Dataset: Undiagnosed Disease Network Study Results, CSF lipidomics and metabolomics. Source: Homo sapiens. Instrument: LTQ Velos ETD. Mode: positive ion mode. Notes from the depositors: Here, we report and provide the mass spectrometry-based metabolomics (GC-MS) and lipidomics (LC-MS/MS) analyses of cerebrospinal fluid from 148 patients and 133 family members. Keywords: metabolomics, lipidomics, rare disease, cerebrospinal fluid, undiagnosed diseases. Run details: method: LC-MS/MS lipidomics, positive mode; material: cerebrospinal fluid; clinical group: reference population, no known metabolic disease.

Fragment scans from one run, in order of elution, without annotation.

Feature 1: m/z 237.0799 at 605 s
    104.1012 (rel. 16)
    105.1321 (rel. 5)
    123.1297 (rel. 10)
    125.1137 (rel. 5)
    138.1498 (rel. 8)
    149.1532 (rel. 4)
    153.1231 (rel. 4)
    161.1368 (rel. 3)
    163.1301 (rel. 7)
    167.1245 (rel. 5)
    171.1432 (rel. 3)
    179.1324 (rel. 26)
    191.1855 (rel. 13)
    195.1545 (rel. 10)
    201.1830 (rel. 8)
    209.1137 (rel. 6)
    219.1286 (rel. 100)
    220.1823 (rel. 10)

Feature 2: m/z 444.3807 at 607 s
    178.9277 (rel. 7)
    285.1583 (rel. 8)
    297.1728 (rel. 9)
    314.2563 (rel. 10)
    324.3272 (rel. 8)
    325.3889 (rel. 17)
    340.9857 (rel. 31)
    359.1107 (rel. 17)
    370.3114 (rel. 10)
    381.3579 (rel. 7)
    384.1814 (rel. 29)
    385.0529 (rel. 12)
    387.1753 (rel. 10)
    409.1980 (rel. 24)
    415.3028 (rel. 7)
    426.2550 (rel. 55)
    427.2409 (rel. 100)
    428.1189 (rel. 32)

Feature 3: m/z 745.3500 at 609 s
    574.2096 (rel. 10)
    615.5888 (rel. 12)
    625.4587 (rel. 6)
    660.1944 (rel. 7)
    661.3347 (rel. 6)
    663.1457 (rel. 7)
    684.7433 (rel. 6)
    685.4361 (rel. 24)
    686.5106 (rel. 10)
    687.3987 (rel. 80)
    699.7461 (rel. 6)
    701.2358 (rel. 14)
    707.0111 (rel. 20)
    709.0267 (rel. 7)
    715.3102 (rel. 6)
    726.8397 (rel. 29)
    727.6551 (rel. 100)
    728.7112 (rel. 48)

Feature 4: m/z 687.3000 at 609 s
    198.9929 (rel. 4)
    331.0871 (rel. 6)
    387.1502 (rel. 35)
    519.1116 (rel. 5)
    575.1745 (rel. 42)
    631.2371 (rel. 100)
    687.2997 (rel. 45)

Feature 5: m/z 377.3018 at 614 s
    85.0543 (rel. 60)
    86.1150 (rel. 12)
    92.0530 (rel. 39)
    99.0639 (rel. 13)
    131.9545 (rel. 38)
    135.0606 (rel. 14)
    195.1542 (rel. 17)
    247.0700 (rel. 10)
    261.2032 (rel. 8)
    271.2013 (rel. 8)
    303.2587 (rel. 9)
    317.0964 (rel. 18)
    319.1999 (rel. 11)
    321.2667 (rel. 8)
    335.1675 (rel. 9)
    341.2792 (rel. 10)
    359.2238 (rel. 100)
    360.2451 (rel. 21)

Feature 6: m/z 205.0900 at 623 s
    109.1360 (rel. 10)
    111.0295 (rel. 3)
    121.1324 (rel. 19)
    131.0925 (rel. 2)
    133.0962 (rel. 3)
    135.0920 (rel. 29)
    137.1587 (rel. 4)
    145.0936 (rel. 11)
    146.1687 (rel. 3)
    147.1835 (rel. 9)
    149.1730 (rel. 100)
    159.1820 (rel. 6)
    161.1585 (rel. 22)
    164.0730 (rel. 7)
    187.2254 (rel. 57)

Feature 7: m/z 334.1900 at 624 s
    101.1214 (rel. 6)
    109.1178 (rel. 6)
    123.0649 (rel. 6)
    149.1639 (rel. 6)
    165.1940 (rel. 4)
    171.1393 (rel. 5)
    198.1910 (rel. 6)
    210.1877 (rel. 8)
    212.2470 (rel. 7)
    224.2607 (rel. 8)
    238.2792 (rel. 11)
    250.2597 (rel. 5)
    252.3090 (rel. 10)
    264.3322 (rel. 7)
    278.2527 (rel. 11)
    299.2842 (rel. 24)
    316.3153 (rel. 8)
    317.2424 (rel. 100)

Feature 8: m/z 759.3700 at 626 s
    120.9667 (rel. 13)
    219.1740 (rel. 15)
    374.2073 (rel. 18)
    375.2115 (rel. 7)
    385.2709 (rel. 5)
    386.2745 (rel. 6)
    387.1518 (rel. 16)
    407.2568 (rel. 13)
    408.2609 (rel. 8)
    505.2328 (rel. 17)
    506.2386 (rel. 14)
    561.1531 (rel. 9)
    589.1844 (rel. 11)
    617.2150 (rel. 6)
    645.2520 (rel. 64)
    701.3157 (rel. 100)
    703.2429 (rel. 6)
    759.3637 (rel. 7)

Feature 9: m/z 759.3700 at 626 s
    374.2126 (rel. 5)
    505.3265 (rel. 12)
    506.3564 (rel. 6)
    665.5484 (rel. 3)
    683.5857 (rel. 3)
    691.3622 (rel. 2)
    699.3979 (rel. 3)
    701.3798 (rel. 100)
    702.5746 (rel. 2)
    703.3781 (rel. 6)
    741.6544 (rel. 4)

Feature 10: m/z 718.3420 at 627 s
    191.1156 (rel. 4)
    533.2262 (rel. 3)
    644.5090 (rel. 5)
    645.4235 (rel. 18)
    700.7396 (rel. 24)
    701.5150 (rel. 100)

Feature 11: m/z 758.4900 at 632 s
    374.2487 (rel. 25)
    407.3466 (rel. 5)
    429.1932 (rel. 4)
    503.1885 (rel. 4)
    505.2522 (rel. 100)
    673.5468 (rel. 4)
    683.5632 (rel. 4)
    697.7064 (rel. 4)
    698.7555 (rel. 18)
    699.9988 (rel. 42)
    701.1769 (rel. 20)
    702.5869 (rel. 10)
    722.8107 (rel. 5)
    723.6343 (rel. 6)
    726.5343 (rel. 5)
    739.7529 (rel. 4)
    740.6639 (rel. 18)
    741.6511 (rel. 8)

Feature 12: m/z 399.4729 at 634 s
    104.0708 (rel. 11)
    115.0729 (rel. 26)
    123.0414 (rel. 5)
    128.0822 (rel. 5)
    146.0930 (rel. 100)
    147.0967 (rel. 25)
    160.1089 (rel. 7)
    183.0641 (rel. 7)
    195.0999 (rel. 6)
    199.0739 (rel. 34)
    209.0789 (rel. 10)
    213.0556 (rel. 46)
    267.1219 (rel. 15)
    296.2968 (rel. 6)
    299.1646 (rel. 6)
    310.3119 (rel. 6)
    343.2632 (rel. 7)
    353.3199 (rel. 5)

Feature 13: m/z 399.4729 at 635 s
    115.1547 (rel. 3)
    199.1525 (rel. 11)
    209.1617 (rel. 3)
    239.1134 (rel. 3)
    255.1752 (rel. 5)
    267.1375 (rel. 5)
    281.0965 (rel. 3)
    299.1411 (rel. 64)
    311.3021 (rel. 7)
    339.2565 (rel. 7)
    343.2940 (rel. 3)
    353.3295 (rel. 6)
    355.2321 (rel. 2)
    358.4306 (rel. 100)
    363.2770 (rel. 6)
    376.3990 (rel. 11)
    381.2223 (rel. 23)
    382.2151 (rel. 4)

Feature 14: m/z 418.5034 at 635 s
    117.0771 (rel. 3)
    357.4418 (rel. 10)
    358.3552 (rel. 3)
    376.4572 (rel. 100)
    377.4607 (rel. 46)

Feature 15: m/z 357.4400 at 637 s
    113.1533 (rel. 11)
    123.1467 (rel. 12)
    155.1556 (rel. 15)
    169.0535 (rel. 16)
    197.1335 (rel. 25)
    209.1449 (rel. 37)
    225.1822 (rel. 24)
    257.2567 (rel. 21)
    267.2090 (rel. 25)
    269.1804 (rel. 48)
    271.1958 (rel. 13)
    297.2480 (rel. 17)
    310.7590 (rel. 19)
    313.2556 (rel. 15)
    321.2492 (rel. 17)
    325.2659 (rel. 42)
    339.2953 (rel. 100)
    340.3447 (rel. 12)

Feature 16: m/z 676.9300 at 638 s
    356.4344 (rel. 3)
    357.4404 (rel. 100)
    375.4510 (rel. 28)
    376.4569 (rel. 29)

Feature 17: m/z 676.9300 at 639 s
    356.4424 (rel. 3)
    358.4448 (rel. 100)
    375.3631 (rel. 8)
    376.4207 (rel. 8)

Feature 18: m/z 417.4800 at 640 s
    358.4399 (rel. 100)
    359.4127 (rel. 3)
    375.3878 (rel. 3)
    376.4353 (rel. 10)
    399.4590 (rel. 3)

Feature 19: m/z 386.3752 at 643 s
    153.1432 (rel. 5)
    175.0569 (rel. 5)
    224.9261 (rel. 7)
    255.1003 (rel. 15)
    265.3192 (rel. 6)
    271.1263 (rel. 5)
    298.3034 (rel. 5)
    313.1346 (rel. 6)
    323.2004 (rel. 7)
    326.2124 (rel. 11)
    327.2024 (rel. 12)
    331.1871 (rel. 17)
    340.2158 (rel. 6)
    350.9312 (rel. 23)
    359.2545 (rel. 6)
    366.6866 (rel. 6)
    368.2842 (rel. 53)
    369.2552 (rel. 100)

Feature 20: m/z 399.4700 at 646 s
    101.0964 (rel. 4)
    115.0728 (rel. 100)
    123.0417 (rel. 7)
    143.0108 (rel. 5)
    146.0931 (rel. 26)
    147.0963 (rel. 9)
    181.0846 (rel. 4)
    183.0626 (rel. 7)
    193.0836 (rel. 4)
    199.0738 (rel. 43)
    207.1011 (rel. 5)
    209.0762 (rel. 3)
    213.0553 (rel. 12)
    267.1218 (rel. 14)
    299.1622 (rel. 10)
    311.2946 (rel. 4)
    325.1678 (rel. 5)
    381.3215 (rel. 4)

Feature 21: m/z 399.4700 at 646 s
    115.0552 (rel. 2)
    199.0406 (rel. 2)
    299.2012 (rel. 13)
    311.3154 (rel. 100)
    381.2599 (rel. 4)

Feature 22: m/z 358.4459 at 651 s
    103.0496 (rel. 5)
    113.0610 (rel. 6)
    123.0793 (rel. 6)
    130.1231 (rel. 100)
    176.0148 (rel. 7)
    176.0400 (rel. 5)
    178.1345 (rel. 6)
    253.9221 (rel. 5)
    269.2487 (rel. 43)
    312.3194 (rel. 7)

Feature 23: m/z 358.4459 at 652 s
    211.1956 (rel. 5)
    225.1446 (rel. 5)
    227.0956 (rel. 5)
    269.2690 (rel. 15)
    271.1309 (rel. 11)
    281.2661 (rel. 5)
    283.2471 (rel. 6)
    285.1950 (rel. 7)
    298.1855 (rel. 10)
    299.2368 (rel. 13)
    301.0913 (rel. 7)
    302.2243 (rel. 6)
    312.3835 (rel. 5)
    323.2117 (rel. 17)
    326.3311 (rel. 5)
    340.3007 (rel. 31)
    341.2332 (rel. 100)
    342.3071 (rel. 6)

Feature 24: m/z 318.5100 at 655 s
    317.7336 (rel. 19)
    318.5847 (rel. 100)

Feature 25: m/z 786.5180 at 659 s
    311.3324 (rel. 53)
    468.3006 (rel. 25)
    480.4512 (rel. 17)
    502.2991 (rel. 26)
    568.3965 (rel. 37)
    636.4036 (rel. 20)
    657.8615 (rel. 16)
    701.2612 (rel. 75)
    704.8560 (rel. 23)
    709.6041 (rel. 28)
    726.6216 (rel. 50)
    727.9241 (rel. 35)
    728.7266 (rel. 59)
    730.5256 (rel. 30)
    748.1286 (rel. 19)
    754.6000 (rel. 23)
    768.4829 (rel. 69)
    769.5228 (rel. 100)

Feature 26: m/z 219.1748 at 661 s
    107.1161 (rel. 5)
    113.1065 (rel. 5)
    135.0880 (rel. 15)
    137.1578 (rel. 9)
    149.1711 (rel. 13)
    159.1411 (rel. 63)
    161.1075 (rel. 15)
    172.1719 (rel. 6)
    173.2034 (rel. 29)
    175.1486 (rel. 6)
    177.1733 (rel. 49)
    178.1830 (rel. 7)
    183.1976 (rel. 8)
    187.1883 (rel. 5)
    191.2277 (rel. 27)
    201.1755 (rel. 100)
    203.1320 (rel. 34)

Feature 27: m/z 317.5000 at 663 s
    316.6985 (rel. 19)
    317.6274 (rel. 100)

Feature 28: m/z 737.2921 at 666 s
    437.1620 (rel. 100)
    681.2863 (rel. 49)

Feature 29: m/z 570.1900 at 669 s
    250.9324 (rel. 5)
    311.2595 (rel. 7)
    371.1736 (rel. 35)
    372.1989 (rel. 7)
    373.0963 (rel. 19)
    481.3839 (rel. 6)
    485.2375 (rel. 8)
    507.3222 (rel. 6)
    509.3637 (rel. 7)
    510.2220 (rel. 10)
    511.2432 (rel. 8)
    512.2258 (rel. 9)
    521.0628 (rel. 100)
    534.0876 (rel. 5)
    535.2662 (rel. 9)
    551.5071 (rel. 15)
    552.5307 (rel. 51)
    553.4300 (rel. 96)

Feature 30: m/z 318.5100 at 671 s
    125.1688 (rel. 45)
    140.1712 (rel. 100)
    157.1091 (rel. 35)
    276.1922 (rel. 30)
    301.3047 (rel. 30)
